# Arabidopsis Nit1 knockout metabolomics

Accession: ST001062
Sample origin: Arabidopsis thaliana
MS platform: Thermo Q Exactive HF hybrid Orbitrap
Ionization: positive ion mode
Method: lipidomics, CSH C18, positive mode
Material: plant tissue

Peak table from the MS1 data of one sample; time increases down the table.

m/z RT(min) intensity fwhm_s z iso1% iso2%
435.3476 3.71 4.8e5 2 - - -
702.2147 3.72 1.5e6 2 1 64 51
188.0550 3.73 5.5e5 35 - - -
510.3564 3.73 3.0e5 2 - - -
409.7812 3.73 2.9e5 5 2 51 -
940.6003 3.74 2.5e6 3 1 50 15
863.4962 3.74 2.0e6 2 1 47 20
214.0803 3.74 1.6e6 8 - - -
214.1021 3.74 1.3e6 10 - - -
159.0305 3.74 7.9e5 9 - - -
885.4778 3.74 7.9e5 3 1 65 -
474.4310 3.74 4.7e5 2 - - -
214.0708 3.74 3.5e5 10 - - -
214.1486 3.74 3.4e5 10 - - -
259.1478 3.74 2.9e5 4 - - -
538.4473 3.74 2.9e5 3 - - -
403.3000 3.74 9.1e5 3 1 32 -
228.1052 3.74 5.3e5 25 - - -
505.4003 3.74 3.7e5 2 - - -
214.1453 3.74 2.8e5 16 - - -
401.7836 3.74 2.8e5 5 - - -
857.5186 3.75 2.1e6 2 - - -
879.5008 3.75 1.8e6 3 1 50 18
730.5034 3.75 9.9e5 2 1 39 -
901.4817 3.75 4.2e5 2 1 39 -
214.0310 3.76 2.9e5 5 - - -
387.3474 3.77 9.9e5 2 1 29 -
214.0742 3.77 6.3e5 12 - - -
142.0041 3.77 3.1e5 9 - - -
337.2741 3.77 3.2e6 2 1 17 -
306.2794 3.77 2.1e6 2 1 18 -
772.5497 3.77 1.9e6 2 1 55 -
409.3293 3.77 1.8e6 2 1 29 -
726.5080 3.77 1.2e6 4 1 34 11
404.3738 3.77 1.1e6 2 1 24 -
722.5131 3.77 9.2e5 2 1 46 -
389.1346 3.77 8.3e5 3 1 16 -
431.3523 3.77 7.3e5 2 - - -
757.5509 3.77 6.4e5 2 1 47 -
567.4207 3.77 5.8e5 4 - - -
785.5841 3.77 5.8e5 2 - - -
784.5149 3.77 5.0e5 2 - - -
776.5810 3.77 4.9e5 2 - - -
667.4326 3.77 4.8e5 2 - - -
408.7735 3.77 4.7e5 3 2 36 -
832.6071 3.77 4.7e5 2 - - -
816.5391 3.77 4.6e5 4 1 57 -
613.4272 3.77 4.5e5 4 1 59 -
860.6009 3.77 4.3e5 2 - - -
684.4302 3.77 4.1e5 4 1 53 -
595.4732 3.77 3.9e5 2 - - -
389.7549 3.77 3.1e5 2 - - -
383.3677 3.78 2.2e6 2 1 28 -
580.4582 3.78 1.8e6 2 1 36 -
776.5240 3.78 8.4e5 3 1 46 30
404.7782 3.78 6.3e5 4 2 50 -
784.4846 3.78 5.2e5 3 1 49 -
820.5197 3.78 3.7e5 2 - - -
218.1210 3.78 3.2e5 17 - - -
715.5116 3.78 3.1e5 2 - - -
585.4125 3.79 2.6e6 3 1 33 7
559.4370 3.79 7.9e5 3 1 44 -
281.1653 3.79 5.8e5 35 - - -
1147.8367 3.79 5.0e5 2 1 61 -
448.3788 3.79 2.7e5 2 - - -
160.0230 3.80 5.8e5 9 - - -
734.4986 3.80 5.5e5 3 1 47 -
796.5495 3.80 4.6e5 3 1 50 -
759.4446 3.80 3.4e5 3 1 74 -
214.0344 3.80 3.3e5 7 - - -
421.3223 3.80 2.9e5 7 - - -
545.4572 3.80 5.3e5 3 1 33 -
506.4214 3.80 3.3e5 7 1 22 -
739.4556 3.80 3.3e5 2 - - -
957.5568 3.81 4.7e5 3 1 61 -
782.4979 3.82 7.5e5 3 1 55 -
722.4772 3.82 4.6e5 2 1 42 -
765.4686 3.82 4.3e5 2 - - -
209.0810 3.82 3.9e5 4 - - -
441.2979 3.82 1.3e6 3 1 27 -
464.3739 3.82 1.2e6 5 1 23 -
760.5132 3.82 1.0e6 3 1 38 -
571.4726 3.82 6.8e5 3 1 48 -
800.5802 3.82 5.8e5 3 - - -
795.5024 3.82 5.5e5 2 1 49 -
632.3955 3.82 5.5e5 2 - - -
832.4647 3.82 3.4e5 2 - - -
842.4921 3.82 3.3e5 2 - - -
808.5544 3.84 1.2e6 3 1 54 -
188.1274 3.84 1.0e6 2 - - -
813.5134 3.84 7.7e5 1 - - -
949.5286 3.84 6.9e5 1 - - -
884.5556 3.84 6.8e5 2 1 55 -
710.4772 3.84 6.7e5 3 - - -
188.1328 3.84 6.5e5 2 - - -
188.3782 3.84 4.2e5 2 - - -
188.3835 3.84 2.9e5 2 - - -
614.4097 3.84 2.9e5 4 - - -
804.5397 3.85 1.1e6 3 1 45 -
232.1459 3.85 5.1e5 2 - - -
816.5772 3.85 2.9e5 2 - - -
192.3681 3.86 3.6e5 2 - - -
831.5564 3.86 3.5e5 2 - - -
818.5556 3.86 2.3e6 2 - - -
461.3264 3.87 1.5e6 3 - - -
764.1358 3.88 2.6e6 4 - - -
333.2425 3.88 2.3e6 3 - - -
515.3738 3.88 2.1e6 2 - - -
475.3422 3.88 2.1e6 2 - - -
337.2741 3.88 3.0e6 2 - - -
146.6109 3.88 2.0e6 3 - - -
353.2687 3.88 1.9e6 2 - - -
146.6144 3.88 1.6e6 2 - - -
128.0621 3.88 1.1e6 2 - - -
261.2214 3.88 1.0e6 2 - - -
309.2426 3.89 2.7e6 2 - - -
834.6123 3.89 2.4e6 3 - - -
469.2802 3.89 1.8e6 2 - - -
501.3580 3.89 8.8e5 3 - - -
597.4875 3.90 2.8e6 2 - - -
233.1901 3.90 2.7e6 3 - - -
305.2113 3.90 2.6e6 3 - - -
215.1796 3.90 1.9e6 2 - - -
304.2089 3.91 1.9e6 6 - - -
184.0734 3.92 2.1e6 2 - - -
217.0888 3.93 1.3e6 3 - - -
937.5883 3.95 9.7e5 2 - - -
238.9079 3.95 2.9e6 3 - - -
710.4767 3.95 2.2e6 3 1 46 -
775.5366 3.95 2.2e6 3 1 63 -
153.3679 3.95 1.0e6 3 - - -
757.5256 3.95 8.8e5 3 - - -
955.1514 3.95 7.2e5 2 - - -
153.3715 3.95 6.8e5 2 - - -
411.7860 3.96 3.0e6 3 2 39 -
982.6461 3.96 1.6e6 2 1 47 -
630.5102 3.96 7.8e5 4 - - -
419.3160 3.97 1.6e6 8 1 34 -
784.5475 3.97 9.6e5 3 - - -
208.6313 3.97 1.2e6 2 - - -
591.4987 3.97 8.0e5 2 - - -
208.6374 3.97 7.4e5 2 - - -
208.8823 3.97 5.5e5 2 - - -
427.3575 3.97 5.5e5 2 - - -
208.8878 3.97 3.1e5 2 - - -
752.5316 3.98 1.7e6 2 1 57 -
792.5257 3.98 1.3e6 2 - - -
445.3679 3.98 1.2e6 2 - - -
507.2725 3.98 7.9e5 2 - - -
808.5510 3.98 5.3e5 7 - - -
608.5254 3.98 5.0e5 4 - - -
142.8690 3.99 3.3e6 2 - - -
190.3754 3.99 2.8e6 3 - - -
311.2584 3.99 2.3e6 2 - - -
143.1162 3.99 2.0e6 3 - - -
462.3946 3.99 2.0e6 2 1 39 -
190.3810 3.99 2.0e6 3 - - -
415.2248 3.99 1.8e6 3 - - -
787.5237 3.99 1.8e6 5 - - -
185.8682 3.99 1.6e6 3 - - -
465.2615 3.99 1.5e6 2 1 15 -
830.5926 3.99 1.5e6 4 1 49 -
143.1198 3.99 1.3e6 2 - - -
185.8735 3.99 9.9e5 3 - - -
489.2620 3.99 9.6e5 2 - - -
190.6263 3.99 6.9e5 3 - - -
186.1193 3.99 6.6e5 2 - - -
774.5639 3.99 5.9e5 5 - - -
186.1239 3.99 4.2e5 3 - - -
143.3681 3.99 3.3e5 4 - - -
844.6084 3.99 3.1e5 4 - - -
725.4765 3.99 1.1e6 2 - - -
447.2510 3.99 8.3e5 2 - - -
190.6313 3.99 3.8e5 3 - - -
786.7955 4.00 5.6e5 2 - - -
848.5803 4.01 3.4e6 2 1 60 -
424.7939 4.01 2.7e6 2 2 51 -
366.3734 4.02 3.3e6 2 1 19 -
790.5479 4.02 3.1e6 2 1 46 -
429.3731 4.02 1.1e6 2 - - -
212.6326 4.02 4.5e5 2 - - -
143.3719 4.02 3.4e5 4 - - -
750.5071 4.03 1.9e6 4 1 35 -
907.5228 4.03 1.8e6 3 1 60 37
184.1196 4.03 1.5e6 2 - - -
184.1249 4.03 1.0e6 2 - - -
413.3782 4.03 9.2e5 2 1 19 -
772.5492 4.03 8.5e5 2 - - -
433.3317 4.03 8.2e5 8 1 34 -
184.3705 4.03 6.8e5 2 - - -
1079.5959 4.03 6.0e5 1 - - -
862.5609 4.03 5.8e5 4 - - -
923.5174 4.03 5.7e5 2 1 81 -
919.5586 4.03 4.7e5 3 - - -
788.5876 4.03 4.7e5 2 - - -
184.3755 4.03 4.7e5 2 - - -
537.4152 4.03 4.4e5 4 - - -
876.5609 4.04 2.1e6 4 1 64 19
599.5042 4.04 1.8e6 5 1 51 -
392.7783 4.04 1.1e6 4 2 32 -
942.6156 4.04 9.0e5 2 1 57 -
816.5395 4.04 6.4e5 2 1 76 -
341.3056 4.04 6.1e5 2 - - -
844.5703 4.04 5.2e5 2 - - -
781.4413 4.04 3.2e5 2 - - -
955.5438 4.04 3.1e5 2 - - -
131.1625 4.04 1.0e6 3 - - -
159.0305 4.04 7.3e5 11 - - -
806.5422 4.04 6.2e5 3 1 42 -
281.1652 4.04 5.2e5 10 - - -
160.0230 4.05 5.7e5 7 - - -
144.1748 4.05 3.0e5 10 - - -
860.5573 4.05 3.0e6 4 1 49 -
855.5003 4.05 1.1e6 3 1 41 -
758.4729 4.05 9.3e5 2 1 44 -
859.5347 4.05 8.2e5 4 - - -
947.5704 4.05 6.3e5 2 1 49 -
242.1209 4.05 5.6e5 10 - - -
228.1051 4.05 5.0e5 8 - - -
780.5173 4.05 3.8e5 2 - - -
182.1276 4.05 3.5e5 2 - - -
959.5714 4.06 2.5e6 5 1 54 20
599.4679 4.06 7.3e5 3 1 52 -
540.2346 4.06 6.2e5 3 - - -
390.7628 4.06 5.5e5 3 2 38 -
194.1213 4.06 3.6e5 9 - - -
437.4105 4.06 3.6e5 2 - - -
781.5196 4.06 3.3e5 2 - - -
739.4739 4.06 2.9e5 2 - - -
818.5312 4.07 7.3e5 3 1 62 -
796.5059 4.07 6.0e5 3 - - -
159.0112 4.07 5.8e5 13 - - -
187.0578 4.07 5.2e5 7 - - -
308.2076 4.07 3.9e5 9 - - -
129.1023 4.07 3.7e5 9 - - -
563.4668 4.07 3.2e5 3 - - -
212.0744 4.07 3.1e5 10 - - -
781.5553 4.07 2.9e5 3 - - -
785.4613 4.07 2.8e5 3 1 32 100
214.0335 4.07 2.7e5 11 - - -
410.7783 4.08 1.3e6 3 2 53 -
300.1449 4.08 9.4e5 10 - - -
622.4451 4.08 6.0e5 3 1 43 -
258.0979 4.08 5.9e5 8 - - -
881.5162 4.08 5.3e5 3 1 57 -
376.3427 4.08 4.4e5 13 - - -
247.1668 4.08 4.4e5 9 - - -
214.0741 4.08 4.0e5 4 - - -
160.0759 4.08 3.8e5 2 - - -
276.1991 4.08 3.0e5 10 - - -
436.3424 4.08 7.2e5 6 - - -
188.0550 4.08 5.1e5 8 - - -
478.3896 4.08 4.6e5 8 - - -
786.5301 4.08 4.5e5 2 - - -
597.4884 4.08 4.5e5 3 1 38 -
780.4814 4.09 1.3e6 3 1 40 11
200.0739 4.09 6.8e5 8 - - -
726.5080 4.09 5.9e5 3 1 45 -
802.4619 4.09 3.6e5 3 - - -
236.1678 4.10 1.7e6 13 - - -
748.5491 4.10 9.9e5 3 1 40 -
722.5343 4.10 9.6e5 2 1 35 -
561.4522 4.10 8.2e5 5 1 34 -
832.5709 4.10 5.6e5 3 1 39 -
761.4621 4.10 4.5e5 3 - - -
843.5247 4.10 4.2e5 3 1 46 -
858.5865 4.10 4.1e5 3 1 49 -
769.5661 4.10 3.9e5 3 - - -
146.0635 4.10 3.6e5 7 - - -
798.5650 4.10 3.2e5 4 1 56 -
800.5801 4.10 3.1e5 4 1 38 -
774.5060 4.10 2.8e5 2 - - -
749.4614 4.10 2.7e5 2 - - -
301.1412 4.11 2.6e6 4 1 17 -
324.2172 4.11 2.3e6 6 1 19 -
214.0777 4.11 1.2e6 16 - - -
214.0803 4.11 1.0e6 6 - - -
413.2667 4.11 6.8e5 4 - - -
698.4750 4.11 2.8e5 3 - - -
403.7706 4.11 1.6e6 3 2 45 -
163.1330 4.11 1.6e6 20 - - -
156.1133 4.11 8.2e5 11 - - -
187.0618 4.11 7.7e5 9 - - -
206.0895 4.11 6.8e5 12 - - -
214.1056 4.11 5.2e5 6 - - -
717.4482 4.11 2.9e5 3 - - -
776.5206 4.12 2.9e6 2 1 53 -
795.5029 4.12 1.5e6 5 - - -
806.5321 4.12 1.2e6 3 1 48 -
750.5055 4.12 9.7e5 2 - - -
366.2642 4.12 8.5e5 11 1 24 -
209.0810 4.12 4.2e5 2 - - -
191.0705 4.12 3.8e5 5 - - -
408.7733 4.12 3.7e5 2 - - -
797.5134 4.12 2.8e5 4 - - -
789.4672 4.13 5.6e5 2 - - -
359.3160 4.13 4.3e5 15 - - -
195.1576 4.13 2.7e5 6 - - -
724.4914 4.14 8.5e5 3 - - -
171.1493 4.14 4.5e5 7 - - -
214.1477 4.14 3.0e5 5 - - -
776.2324 4.14 1.3e6 3 1 66 56
219.0478 4.14 6.9e5 11 - - -
182.1275 4.14 5.2e5 2 - - -
968.6322 4.14 5.0e5 2 1 81 -
182.1326 4.14 3.7e5 2 - - -
611.4681 4.14 3.0e5 2 - - -
866.5785 4.14 2.9e5 2 - - -
727.4920 4.15 8.7e5 4 - - -
893.5900 4.15 6.7e5 2 1 40 -
190.6342 4.16 1.9e6 3 - - -
415.2245 4.16 1.3e6 3 - - -
190.8794 4.16 1.2e6 3 - - -
313.2740 4.16 1.1e6 3 - - -
806.5557 4.16 1.0e6 3 1 44 -
190.8849 4.16 8.4e5 3 - - -
186.3722 4.16 6.8e5 3 - - -
143.6236 4.16 6.1e5 3 - - -
467.2775 4.16 6.0e5 3 - - -
190.6286 4.17 2.9e6 3 2 14 -
143.3693 4.17 2.2e6 3 - - -
188.6313 4.17 1.8e6 4 - - -
904.5983 4.17 1.6e6 3 1 41 -
789.5436 4.17 1.6e6 4 - - -
143.3729 4.17 1.5e6 3 - - -
832.6089 4.17 1.3e6 3 1 55 -
188.6367 4.17 1.2e6 4 - - -
143.6201 4.17 9.5e5 3 - - -
188.8821 4.17 9.2e5 3 - - -
188.8874 4.17 5.0e5 4 - - -
186.3773 4.17 4.7e5 3 - - -
846.6219 4.17 4.2e5 3 - - -
601.4249 4.17 3.8e5 3 - - -
191.0704 4.17 3.4e5 2 - - -
186.6234 4.17 3.0e5 3 - - -
686.4756 4.17 1.6e6 2 1 44 -
350.2546 4.17 6.1e5 12 - - -
670.4690 4.18 2.2e6 2 1 49 -
447.3475 4.18 7.1e5 5 - - -
714.5006 4.18 3.4e5 4 - - -
304.2131 4.18 7.0e5 4 - - -
216.0952 4.19 8.7e5 15 - - -
772.5473 4.20 1.3e6 2 1 41 -
261.2215 4.20 3.8e5 2 - - -
191.8840 4.20 3.4e6 3 - - -
191.8895 4.20 2.3e6 3 - - -
788.5449 4.20 2.1e6 3 - - -
599.5042 4.20 2.0e6 3 1 40 -
787.4770 4.20 1.8e6 2 1 36 -
731.5111 4.20 1.2e6 2 - - -
836.6272 4.20 1.0e6 3 1 81 -
146.8640 4.20 9.8e5 2 - - -
192.1347 4.20 7.9e5 2 - - -
822.5660 4.20 6.7e5 4 - - -
146.8676 4.20 6.4e5 2 - - -
192.8722 4.20 5.7e5 2 - - -
147.1150 4.20 2.7e5 2 - - -
307.2269 4.21 2.8e6 2 - - -
124.9999 4.22 1.2e6 2 - - -
439.3787 4.24 2.3e6 3 - - -
617.5019 4.26 1.2e6 3 - - -
239.1537 4.26 1.1e6 2 - - -
239.1602 4.26 5.4e5 2 - - -
686.4768 4.27 3.5e6 3 1 58 -
217.0890 4.27 1.3e6 7 - - -
571.5125 4.28 2.3e6 3 - - -
429.3732 4.28 1.5e6 2 - - -
792.9672 4.28 1.7e6 3 - - -
337.2743 4.29 2.4e6 4 1 19 -
451.3574 4.29 1.8e6 2 - - -
792.1439 4.29 1.4e6 3 - - -
797.5722 4.29 1.2e6 4 - - -
517.3897 4.29 7.4e5 2 - - -
153.3677 4.30 3.4e6 3 - - -
757.5228 4.30 3.4e6 3 1 73 -
153.3717 4.30 2.6e6 3 - - -
333.2426 4.30 2.5e6 4 - - -
630.5087 4.30 2.1e6 2 - - -
862.6415 4.30 1.8e6 4 - - -
153.6187 4.30 1.4e6 4 - - -
353.2687 4.30 1.4e6 2 - - -
543.4052 4.30 1.4e6 2 - - -
489.3573 4.30 1.3e6 2 - - -
153.6223 4.30 7.4e5 3 - - -
423.2739 4.30 4.9e5 2 - - -
503.3738 4.30 1.8e6 2 - - -
960.5896 4.30 8.1e5 3 - - -
128.0621 4.30 5.3e5 3 - - -
417.3155 4.32 1.5e6 4 - - -
497.3113 4.32 1.4e6 4 - - -
839.5564 4.32 8.8e5 4 - - -
851.5978 4.32 2.6e6 2 - - -
813.4931 4.32 1.2e6 5 - - -
863.6459 4.32 1.2e6 4 - - -
143.3694 4.32 1.1e6 2 - - -
143.3727 4.32 9.2e5 2 - - -
425.8017 4.33 2.8e6 2 2 52 -
790.5616 4.34 2.4e6 2 - - -
767.5464 4.34 2.1e6 3 - - -
190.6287 4.34 1.4e6 2 - - -
